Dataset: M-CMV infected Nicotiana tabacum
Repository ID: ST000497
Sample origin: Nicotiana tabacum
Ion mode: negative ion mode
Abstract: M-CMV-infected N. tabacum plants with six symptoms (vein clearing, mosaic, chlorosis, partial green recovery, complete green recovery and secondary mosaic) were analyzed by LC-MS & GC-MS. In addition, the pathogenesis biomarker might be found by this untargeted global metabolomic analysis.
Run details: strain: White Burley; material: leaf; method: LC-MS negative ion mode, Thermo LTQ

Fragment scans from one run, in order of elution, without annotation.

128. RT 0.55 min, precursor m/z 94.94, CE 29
ProductMz	relative abundance
58.75	4
63.79	4
72.98	1
85.77	4
94.83	100

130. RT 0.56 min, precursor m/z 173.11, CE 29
ProductMz	relative abundance
84.89	3
110.85	55
128.78	100

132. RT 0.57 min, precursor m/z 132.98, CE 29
ProductMz	relative abundance
115.04	13
132.94	100

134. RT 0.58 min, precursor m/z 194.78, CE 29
ProductMz	relative abundance
96.69	100
132.80	68

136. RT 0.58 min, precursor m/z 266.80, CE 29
ProductMz	relative abundance
132.80	100

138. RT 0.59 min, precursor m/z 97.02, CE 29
ProductMz	relative abundance
78.88	1
96.72	100

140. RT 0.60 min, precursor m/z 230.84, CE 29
ProductMz	relative abundance
96.82	85
132.82	100

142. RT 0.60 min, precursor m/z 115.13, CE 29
ProductMz	relative abundance
70.92	4
114.97	100

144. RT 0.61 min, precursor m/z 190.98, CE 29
ProductMz	relative abundance
110.86	100
128.88	2
172.99	31

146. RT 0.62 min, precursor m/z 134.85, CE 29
ProductMz	relative abundance
74.94	1
88.98	1
115.81	8
116.85	4
134.84	100

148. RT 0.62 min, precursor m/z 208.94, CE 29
ProductMz	relative abundance
108.70	2
131.93	3
132.98	4
134.92	27
164.82	3
190.91	100

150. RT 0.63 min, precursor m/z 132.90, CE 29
ProductMz	relative abundance
87.88	2
114.89	24
132.85	100

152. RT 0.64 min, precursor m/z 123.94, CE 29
ProductMz	relative abundance
61.77	100
79.10	16
79.72	56
123.67	78

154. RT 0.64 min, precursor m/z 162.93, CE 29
ProductMz	relative abundance
61.66	53
117.76	100
118.80	4
162.68	85

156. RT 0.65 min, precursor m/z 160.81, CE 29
ProductMz	relative abundance
116.69	100

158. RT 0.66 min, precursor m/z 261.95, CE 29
ProductMz	relative abundance
161.02	6
161.76	30
198.73	4
199.90	18
216.46	17
217.53	100
242.72	11
243.73	12
261.78	3

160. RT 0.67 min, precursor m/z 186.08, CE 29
ProductMz	relative abundance
90.91	20
91.93	28
92.94	24
115.90	18
123.87	62
146.90	50
147.93	55
166.04	35
166.90	100
167.96	62

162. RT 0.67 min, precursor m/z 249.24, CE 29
ProductMz	relative abundance
144.78	52
149.02	40
184.80	56
186.00	44
186.93	100
187.72	49
192.93	52
204.25	54
210.76	63
231.10	70

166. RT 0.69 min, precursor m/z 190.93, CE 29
ProductMz	relative abundance
84.90	2
110.82	4
128.75	100
146.90	9
172.97	3

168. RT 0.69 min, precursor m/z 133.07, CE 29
ProductMz	relative abundance
114.77	20
132.75	100

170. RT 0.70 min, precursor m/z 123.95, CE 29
ProductMz	relative abundance
61.72	100
79.54	77
91.87	2
92.93	2
103.88	2
104.85	7
123.75	11

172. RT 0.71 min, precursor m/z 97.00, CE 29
ProductMz	relative abundance
52.78	1
96.70	100

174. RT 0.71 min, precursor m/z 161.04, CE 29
ProductMz	relative abundance
116.69	100

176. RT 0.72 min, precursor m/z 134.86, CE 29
ProductMz	relative abundance
74.71	4
88.85	6
90.84	25
115.94	6
116.82	11
134.86	100

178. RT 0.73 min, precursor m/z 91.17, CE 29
ProductMz	relative abundance
70.88	72
88.94	100

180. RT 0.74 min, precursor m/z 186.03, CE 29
ProductMz	relative abundance
90.73	21
91.82	23
92.86	20
115.91	14
123.96	38
147.01	47
147.93	42
165.98	36
167.00	100
167.94	89

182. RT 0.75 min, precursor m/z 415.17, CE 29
ProductMz	relative abundance
142.92	32
161.03	29
178.95	100
221.06	22
234.95	95
253.04	66
263.14	26
287.09	31
305.08	46
397.29	22

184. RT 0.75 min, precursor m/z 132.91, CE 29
ProductMz	relative abundance
70.95	1
87.96	1
114.77	18
132.81	100

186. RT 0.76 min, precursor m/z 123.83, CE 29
ProductMz	relative abundance
61.68	100
78.91	7
79.74	65
123.73	58

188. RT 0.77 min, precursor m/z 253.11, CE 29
ProductMz	relative abundance
86.91	5
88.91	18
100.76	23
112.84	29
118.81	18
130.87	8
142.96	27
148.95	4
160.83	100
178.82	38

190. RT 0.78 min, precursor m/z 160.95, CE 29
ProductMz	relative abundance
116.62	100
129.82	5
141.90	3
160.88	3

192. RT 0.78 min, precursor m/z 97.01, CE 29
ProductMz	relative abundance
52.83	2
78.92	1
96.77	100

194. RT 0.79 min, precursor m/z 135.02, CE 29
ProductMz	relative abundance
74.70	5
88.63	8
90.71	29
102.93	1
115.79	7
116.75	19
134.78	100

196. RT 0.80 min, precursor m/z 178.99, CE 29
ProductMz	relative abundance
86.93	4
88.72	22
100.83	4
112.90	5
118.82	19
130.90	10
134.66	100
142.78	41
148.81	6
160.82	66

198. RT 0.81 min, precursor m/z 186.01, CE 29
ProductMz	relative abundance
90.83	22
91.79	18
92.91	20
123.86	50
145.82	15
146.88	47
147.81	47
165.81	33
166.99	100
167.92	99

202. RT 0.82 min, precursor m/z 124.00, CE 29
ProductMz	relative abundance
61.67	100
79.50	69
123.83	19

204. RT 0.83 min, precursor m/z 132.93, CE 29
ProductMz	relative abundance
87.88	1
88.86	1
114.84	24
132.84	100

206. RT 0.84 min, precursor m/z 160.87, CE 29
ProductMz	relative abundance
116.72	100

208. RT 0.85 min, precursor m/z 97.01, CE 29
ProductMz	relative abundance
52.76	2
96.74	100

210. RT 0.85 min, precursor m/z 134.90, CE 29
ProductMz	relative abundance
58.87	1
72.78	3
74.78	4
88.77	7
90.63	32
102.90	4
114.87	3
115.70	10
116.89	24
134.88	100

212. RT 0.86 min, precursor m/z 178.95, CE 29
ProductMz	relative abundance
86.77	5
88.80	14
112.97	5
118.86	14
130.88	4
134.71	100
142.87	24
148.96	3
160.87	38

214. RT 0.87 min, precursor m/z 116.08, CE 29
ProductMz	relative abundance
114.89	19
115.85	100

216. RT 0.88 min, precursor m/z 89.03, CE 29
ProductMz	relative abundance
87.86	17
88.76	100

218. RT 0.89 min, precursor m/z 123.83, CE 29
ProductMz	relative abundance
61.78	100
79.11	16
79.74	58
104.90	2
123.81	11

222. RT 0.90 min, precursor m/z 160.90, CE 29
ProductMz	relative abundance
100.92	2
116.84	100
130.84	3

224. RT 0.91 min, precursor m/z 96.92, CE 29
ProductMz	relative abundance
52.75	2
96.85	100

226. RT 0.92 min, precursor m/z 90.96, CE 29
ProductMz	relative abundance
70.88	1
77.02	1
90.84	100

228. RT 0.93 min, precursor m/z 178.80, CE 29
ProductMz	relative abundance
86.80	4
88.83	8
100.83	3
112.75	3
118.80	9
130.98	3
134.67	100
142.91	15
160.86	31

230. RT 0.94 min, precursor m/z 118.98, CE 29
ProductMz	relative abundance
57.64	3
58.79	4
73.64	13
74.78	35
89.26	2
89.98	2
90.93	3
91.77	4
100.77	34
118.84	100

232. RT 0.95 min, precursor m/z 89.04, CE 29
ProductMz	relative abundance
75.96	1
88.67	100

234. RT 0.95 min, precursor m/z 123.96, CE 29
ProductMz	relative abundance
61.78	100
79.60	86
104.08	3
104.83	6
105.88	2
123.85	17

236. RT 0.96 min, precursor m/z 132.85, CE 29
ProductMz	relative abundance
86.90	1
88.94	1
114.85	28
132.72	100

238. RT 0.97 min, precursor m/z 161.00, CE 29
ProductMz	relative abundance
100.97	2
112.69	3
116.71	100
130.74	5
132.71	3
161.00	3

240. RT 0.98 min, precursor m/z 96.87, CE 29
ProductMz	relative abundance
52.76	2
96.81	100

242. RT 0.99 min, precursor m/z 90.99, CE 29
ProductMz	relative abundance
71.91	1
88.85	1
90.75	100

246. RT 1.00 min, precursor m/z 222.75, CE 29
ProductMz	relative abundance
100.92	11
112.78	6
142.97	4
158.93	4
160.91	100
163.00	6
178.68	27
180.98	10
223.02	2

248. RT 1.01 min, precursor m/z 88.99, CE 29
ProductMz	relative abundance
70.93	1
88.78	100

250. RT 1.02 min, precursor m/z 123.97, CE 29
ProductMz	relative abundance
61.66	100
79.49	81
91.91	2
104.87	4
123.88	11

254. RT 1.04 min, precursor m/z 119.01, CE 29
ProductMz	relative abundance
57.74	3
73.83	33
74.74	70
77.06	3
78.72	5
88.88	5
89.66	8
90.76	8
100.83	34
118.79	100

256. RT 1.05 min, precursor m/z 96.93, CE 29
ProductMz	relative abundance
52.78	3
96.59	100

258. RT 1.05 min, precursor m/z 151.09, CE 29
ProductMz	relative abundance
99.78	5
150.94	100

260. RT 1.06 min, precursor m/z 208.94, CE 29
ProductMz	relative abundance
190.97	100
208.97	90

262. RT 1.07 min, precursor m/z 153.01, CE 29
ProductMz	relative abundance
50.75	12
51.74	30
99.70	6
100.81	6
133.14	1
134.07	1
152.96	100

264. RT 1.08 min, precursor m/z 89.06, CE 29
ProductMz	relative abundance
70.89	1
88.78	100

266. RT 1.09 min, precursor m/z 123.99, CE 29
ProductMz	relative abundance
61.78	100
79.66	83
91.74	2
103.90	2
104.97	7
123.83	16

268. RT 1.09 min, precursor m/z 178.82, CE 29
ProductMz	relative abundance
88.87	14
112.85	3
116.86	3
118.86	7
130.96	5
134.71	100
142.72	16
148.76	4
160.87	31
178.99	3

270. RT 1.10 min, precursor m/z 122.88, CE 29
ProductMz	relative abundance
59.87	4
92.91	4
93.84	5
94.93	3
103.91	6
104.88	11
122.89	100

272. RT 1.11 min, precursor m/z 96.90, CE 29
ProductMz	relative abundance
52.75	3
96.73	100

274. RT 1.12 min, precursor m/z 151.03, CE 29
ProductMz	relative abundance
88.80	2
99.84	17
106.88	2
118.85	2
121.90	5
130.93	3
131.85	3
132.85	13
135.93	1
150.93	100

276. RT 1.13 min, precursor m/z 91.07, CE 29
ProductMz	relative abundance
71.96	6
88.94	100

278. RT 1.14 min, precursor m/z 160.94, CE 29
ProductMz	relative abundance
100.91	3
112.82	2
116.66	100
130.75	5
132.90	3
160.92	5

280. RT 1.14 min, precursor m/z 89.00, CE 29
ProductMz	relative abundance
87.75	10
88.74	100

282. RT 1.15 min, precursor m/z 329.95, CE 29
ProductMz	relative abundance
151.85	3
156.93	4
158.96	4
198.02	3
225.97	7
241.99	4
269.92	100
271.05	9

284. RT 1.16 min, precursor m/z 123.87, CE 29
ProductMz	relative abundance
61.67	100
79.62	75
104.92	5
123.83	17

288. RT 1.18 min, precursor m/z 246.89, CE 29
ProductMz	relative abundance
160.99	37
202.95	100

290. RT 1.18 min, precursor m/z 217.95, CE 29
ProductMz	relative abundance
120.72	100

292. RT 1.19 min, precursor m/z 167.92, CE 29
ProductMz	relative abundance
123.84	100
147.84	72

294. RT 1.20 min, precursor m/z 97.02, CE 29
ProductMz	relative abundance
52.86	2
78.89	1
96.76	100

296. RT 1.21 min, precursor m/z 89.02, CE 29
ProductMz	relative abundance
58.08	1
58.94	1
70.89	1
74.92	1
88.78	100

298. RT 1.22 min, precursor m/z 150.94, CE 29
ProductMz	relative abundance
99.77	4
106.85	6
121.91	5
132.78	100
133.94	8
135.80	2
151.01	47

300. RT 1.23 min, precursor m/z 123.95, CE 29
ProductMz	relative abundance
61.72	100
79.13	16
79.79	61
91.62	3
104.07	3
104.92	7
123.84	19

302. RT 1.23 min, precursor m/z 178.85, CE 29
ProductMz	relative abundance
88.81	11
92.83	13
112.87	5
118.85	16
130.82	6
134.83	100
135.94	13
143.01	18
160.99	36
162.98	89

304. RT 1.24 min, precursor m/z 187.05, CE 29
ProductMz	relative abundance
124.88	100
125.85	8
168.00	2
168.86	9
187.11	4

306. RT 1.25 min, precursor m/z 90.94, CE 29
ProductMz	relative abundance
70.88	1
88.98	2
90.73	100

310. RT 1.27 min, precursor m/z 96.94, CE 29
ProductMz	relative abundance
52.70	2
96.65	100

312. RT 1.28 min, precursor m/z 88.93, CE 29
ProductMz	relative abundance
87.79	9
88.76	100

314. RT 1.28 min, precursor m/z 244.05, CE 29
ProductMz	relative abundance
95.72	51
117.85	63
118.94	8
161.92	9
163.95	65
165.03	7
181.99	6
198.06	10
225.86	100
226.98	16

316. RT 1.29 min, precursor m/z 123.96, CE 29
ProductMz	relative abundance
61.76	100
79.16	27
79.85	48
103.78	3
104.96	6
123.79	13

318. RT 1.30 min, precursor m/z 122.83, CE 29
ProductMz	relative abundance
77.88	17
93.75	5
103.97	3
104.86	11
122.90	100

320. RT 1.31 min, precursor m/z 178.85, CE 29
ProductMz	relative abundance
88.70	10
112.87	3
116.84	3
118.84	12
134.63	100
142.89	22
148.89	6
160.84	32
162.92	5
178.97	3

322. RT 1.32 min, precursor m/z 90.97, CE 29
ProductMz	relative abundance
60.98	1
90.80	100

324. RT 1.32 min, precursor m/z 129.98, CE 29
ProductMz	relative abundance
82.87	1
84.77	2
110.96	1
129.92	100

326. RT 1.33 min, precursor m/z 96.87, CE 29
ProductMz	relative abundance
52.76	3
96.75	100

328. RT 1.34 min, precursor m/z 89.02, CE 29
ProductMz	relative abundance
87.95	12
88.84	100

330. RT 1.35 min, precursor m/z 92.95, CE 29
ProductMz	relative abundance
72.56	1
73.73	1
92.68	100

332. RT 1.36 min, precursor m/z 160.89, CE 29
ProductMz	relative abundance
72.90	3
88.83	5
100.79	9
112.78	3
116.76	100
129.94	8
130.82	11
132.84	9
142.86	5
161.04	6

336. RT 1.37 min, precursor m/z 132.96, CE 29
ProductMz	relative abundance
132.92	100

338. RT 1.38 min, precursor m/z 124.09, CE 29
ProductMz	relative abundance
61.63	100
79.16	24
79.80	54
103.80	3
104.91	8
123.86	32

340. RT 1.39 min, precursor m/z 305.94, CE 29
ProductMz	relative abundance
132.98	100
189.84	6
261.17	11
278.02	6
281.10	5
287.01	58
288.22	54
289.16	5
290.86	5
306.20	83

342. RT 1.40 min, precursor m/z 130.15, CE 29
ProductMz	relative abundance
129.09	9
129.89	100

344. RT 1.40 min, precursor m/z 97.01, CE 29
ProductMz	relative abundance
52.68	3
96.67	100

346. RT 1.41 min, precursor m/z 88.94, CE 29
ProductMz	relative abundance
87.68	10
88.69	100

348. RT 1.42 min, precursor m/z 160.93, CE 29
ProductMz	relative abundance
72.71	4
96.94	3
100.78	10
112.84	5
114.69	3
116.72	100
130.94	14
132.78	10
142.84	6
160.91	10

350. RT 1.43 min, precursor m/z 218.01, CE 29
ProductMz	relative abundance
87.73	100
146.03	6

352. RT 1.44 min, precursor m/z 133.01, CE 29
ProductMz	relative abundance
114.88	1
132.83	100

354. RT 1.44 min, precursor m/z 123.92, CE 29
ProductMz	relative abundance
61.62	100
79.14	22
79.80	57
104.90	8
123.79	19

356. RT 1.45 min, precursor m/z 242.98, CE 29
ProductMz	relative abundance
96.82	7
162.98	87
164.01	4
170.74	100
171.95	4
199.99	4

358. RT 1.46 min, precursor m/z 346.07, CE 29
ProductMz	relative abundance
210.88	100
212.00	3

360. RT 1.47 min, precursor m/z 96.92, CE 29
ProductMz	relative abundance
52.68	2
96.66	100

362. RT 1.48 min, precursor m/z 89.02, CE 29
ProductMz	relative abundance
60.00	1
74.78	1
88.77	100

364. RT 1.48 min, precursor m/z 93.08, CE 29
ProductMz	relative abundance
60.64	1
72.89	1
92.77	100

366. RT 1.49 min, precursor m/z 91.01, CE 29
ProductMz	relative abundance
60.91	1
70.89	1
90.73	100

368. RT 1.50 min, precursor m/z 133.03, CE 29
ProductMz	relative abundance
114.83	3
132.87	100

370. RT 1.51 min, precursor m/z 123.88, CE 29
ProductMz	relative abundance
61.80	100
79.63	74
103.98	2
104.88	5
123.98	15

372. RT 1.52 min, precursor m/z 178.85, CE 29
ProductMz	relative abundance
86.81	6
88.74	23
112.90	6
118.77	21
130.84	9
132.92	18
134.16	19
134.77	100
142.80	42
160.88	64

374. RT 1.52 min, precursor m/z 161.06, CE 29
ProductMz	relative abundance
72.88	5
88.78	4
100.80	9
112.86	4
114.90	3
116.80	100
130.86	11
132.90	9
142.88	4
160.99	5

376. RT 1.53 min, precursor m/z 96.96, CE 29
ProductMz	relative abundance
52.67	3
78.94	1
96.72	100

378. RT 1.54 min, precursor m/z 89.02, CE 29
ProductMz	relative abundance
70.89	1
75.89	1
88.75	100
